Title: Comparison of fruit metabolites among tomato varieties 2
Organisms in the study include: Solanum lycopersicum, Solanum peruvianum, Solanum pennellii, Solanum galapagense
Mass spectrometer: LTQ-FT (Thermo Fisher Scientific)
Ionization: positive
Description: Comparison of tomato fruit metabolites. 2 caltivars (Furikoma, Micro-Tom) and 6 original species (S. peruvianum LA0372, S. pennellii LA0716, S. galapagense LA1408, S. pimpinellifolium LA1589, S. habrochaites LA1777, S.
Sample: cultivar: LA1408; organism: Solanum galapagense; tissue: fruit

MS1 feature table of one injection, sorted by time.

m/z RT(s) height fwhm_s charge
489.160 1050 3.0e4 11 -
377.041 1053 5.0e4 41 -
610.274 1053 1.8e4 12 -
543.156 1054 5.0e4 7 -
411.114 1054 4.7e4 8 -
668.241 1054 3.5e4 7 -
403.156 1054 2.0e4 7 -
324.207 1054 1.0e4 10 -
436.182 1056 4.2e4 7 -
406.207 1056 7.7e3 7 -
307.164 1058 4.5e4 10 -
470.203 1058 3.8e4 13 -
469.354 1058 2.3e4 10 -
810.397 1058 2.1e4 13 -
195.088 1058 1.6e4 9 -
406.173 1060 1.8e4 13 -
235.184 1060 9.8e3 9 -
380.038 1060 9.0e3 12 -
457.156 1062 7.1e4 8 -
142.098 1062 6.3e4 36 -
610.398 1062 6.1e4 8 -
274.202 1062 4.2e4 7 -
661.263 1063 3.1e4 8 -
760.263 1065 5.0e4 7 -
377.036 1065 7.4e3 21 -
699.216 1066 4.4e4 6 -
217.155 1068 8.3e4 4 -
355.091 1068 5.2e4 7 -
142.098 1068 4.5e4 6 -
355.089 1068 3.7e4 14 -
521.202 1068 1.4e4 6 -
356.110 1069 8.4e4 11 -
400.161 1069 5.1e4 11 -
1417.390 1069 2.7e4 8 1
407.156 1069 2.5e4 6 -
355.117 1069 2.1e4 11 -
372.125 1069 1.6e4 13 -
709.183 1069 1.6e4 9 -
747.157 1072 2.4e4 11 -
218.102 1072 2.3e4 8 -
307.176 1074 1.0e5 6 -
963.381 1074 6.4e4 15 1
728.174 1074 2.7e4 11 -
731.181 1074 2.5e4 11 -
987.466 1074 2.2e4 6 -
309.998 1074 1.6e4 13 -
353.143 1076 7.9e4 9 -
378.040 1076 2.6e4 38 -
857.419 1077 6.5e4 9 1
811.921 1077 1.6e4 33 -
609.301 1077 9.1e3 15 -
380.033 1079 1.0e5 19 1
142.097 1079 4.8e4 10 -
355.252 1079 2.8e4 8 -
379.039 1080 5.1e4 26 1
335.131 1080 4.7e4 10 -
705.283 1080 3.1e4 6 -
249.206 1080 2.7e4 6 -
582.277 1080 2.1e4 10 -
374.145 1080 2.1e4 6 -
1118.727 1080 1.3e4 24 -
610.296 1080 7.1e3 8 -
142.098 1082 4.3e4 7 -
327.107 1082 3.5e4 5 -
266.233 1082 2.6e4 32 -
354.176 1082 2.2e4 7 -
198.185 1082 1.4e4 22 -
239.212 1082 1.2e4 21 -
206.081 1083 4.4e4 5 -
337.150 1083 2.9e4 5 -
810.436 1083 8.6e3 14 -
327.108 1085 7.1e4 8 -
406.207 1085 1.9e4 12 -
610.274 1085 1.6e4 24 -
344.134 1087 8.1e4 9 -
533.776 1087 8.0e4 6 -
415.124 1087 7.6e4 9 -
142.098 1087 6.1e4 16 -
610.397 1087 5.9e4 8 -
294.264 1087 2.4e4 52 -
236.184 1089 3.3e4 12 -
249.206 1089 3.0e4 12 -
389.181 1089 2.3e4 16 -
1139.664 1089 1.1e4 14 -
377.042 1091 4.8e4 20 -
540.948 1091 2.6e4 27 -
376.046 1091 1.1e4 26 -
810.383 1091 1.1e4 10 -
295.103 1093 3.1e4 6 -
353.086 1093 1.9e4 11 -
236.114 1093 8.3e3 18 -
236.184 1095 4.6e4 34 -
569.790 1097 7.7e4 12 -
540.613 1097 2.7e4 29 -
725.343 1099 2.2e4 13 -
1160.414 1099 2.0e4 15 -
611.288 1099 1.9e4 23 -
457.157 1102 9.2e4 10 -
142.098 1104 7.9e4 32 -
814.425 1104 5.1e4 8 1
814.495 1104 3.6e4 14 -
190.090 1105 9.3e4 10 -
265.129 1105 8.5e4 10 -
619.214 1105 8.1e4 10 -
231.117 1105 6.5e4 8 -
325.114 1105 4.3e4 12 -
295.104 1107 6.9e4 14 -
428.195 1107 5.7e4 16 -
458.161 1107 3.7e4 16 -
249.207 1107 3.0e4 20 -
411.116 1107 2.9e4 12 -
308.001 1107 1.9e4 22 -
810.886 1107 1.3e4 28 -
704.840 1109 7.6e4 16 2
457.149 1109 2.2e4 18 -
919.256 1111 3.4e4 10 -
445.135 1116 9.7e4 8 -
355.099 1116 6.8e4 10 -
225.076 1116 6.2e4 8 -
1118.728 1116 1.9e4 22 -
357.119 1118 9.1e4 8 -
374.145 1118 8.0e4 8 -
376.034 1118 4.6e4 30 -
195.065 1119 9.9e4 6 -
249.206 1119 3.3e4 18 -
387.197 1119 2.8e4 8 -
943.426 1121 5.6e4 22 1
469.355 1121 2.3e4 23 -
597.182 1123 3.7e4 8 -
380.028 1123 1.8e4 106 -
1432.668 1125 6.7e4 10 1
1432.595 1125 1.7e4 6 -
295.103 1125 1.4e4 10 -
198.185 1125 1.3e4 16 -
459.217 1127 7.7e4 10 -
142.098 1127 6.1e4 8 -
540.613 1127 4.0e4 26 -
770.433 1127 2.3e4 8 -
810.397 1127 2.0e4 22 -
613.795 1127 1.9e4 8 -
716.819 1127 1.9e4 17 -
814.441 1127 1.4e4 12 -
224.186 1127 1.1e4 12 -
609.300 1127 9.4e3 16 -
1101.701 1129 3.0e4 26 -
609.270 1131 5.9e4 26 -
536.228 1131 3.0e4 8 -
235.182 1133 2.5e4 8 -
810.898 1133 2.2e4 22 -
540.948 1133 2.2e4 24 -
1139.656 1133 1.3e4 12 -
308.001 1135 1.4e4 16 -
266.233 1137 2.9e4 32 -
188.074 1138 2.1e4 6 -
693.354 1138 1.7e4 10 -
198.185 1138 1.4e4 10 -
1212.621 1140 9.0e4 6 -
756.463 1140 7.0e4 10 -
142.098 1145 8.0e4 11 -
627.161 1145 7.3e4 7 -
901.764 1146 9.5e4 7 -
353.145 1146 6.8e4 6 -
411.115 1146 6.6e4 7 -
636.298 1146 3.2e4 9 -
499.204 1146 3.1e4 17 -
378.042 1146 2.4e4 11 -
1352.146 1148 6.2e4 9 -
304.249 1150 6.5e4 9 -
236.184 1156 4.6e4 28 -
457.151 1164 6.8e4 18 -
847.455 1167 6.5e4 17 -
223.412 1169 1.0e5 13 -
815.497 1169 6.3e4 11 -
847.703 1171 9.0e4 13 -
1272.370 1171 6.0e4 15 -
394.097 1173 9.2e4 6 -
636.287 1174 9.9e4 18 -
1108.570 1174 9.2e4 9 -
376.036 1174 5.9e4 11 -
295.104 1186 9.6e4 10 -
557.317 1186 9.5e4 6 -
594.397 1186 8.7e4 6 -
1170.108 1186 7.3e4 8 -
325.115 1186 3.8e4 16 -
378.045 1186 1.2e4 16 -
543.290 1188 6.6e4 9 2
432.351 1188 5.0e4 10 -
142.098 1193 6.4e4 20 -
1271.618 1193 1.9e4 10 -
976.518 1196 5.4e4 7 -
377.043 1196 4.2e4 24 -
378.032 1198 4.3e4 32 -
1064.545 1203 4.6e4 7 -
525.770 1207 9.5e4 8 2
1221.264 1207 5.9e4 6 1
444.754 1207 4.4e4 7 -
1495.743 1207 1.7e4 17 -
1050.515 1208 4.7e4 8 1
534.294 1208 4.7e4 8 2
432.350 1208 4.4e4 8 -
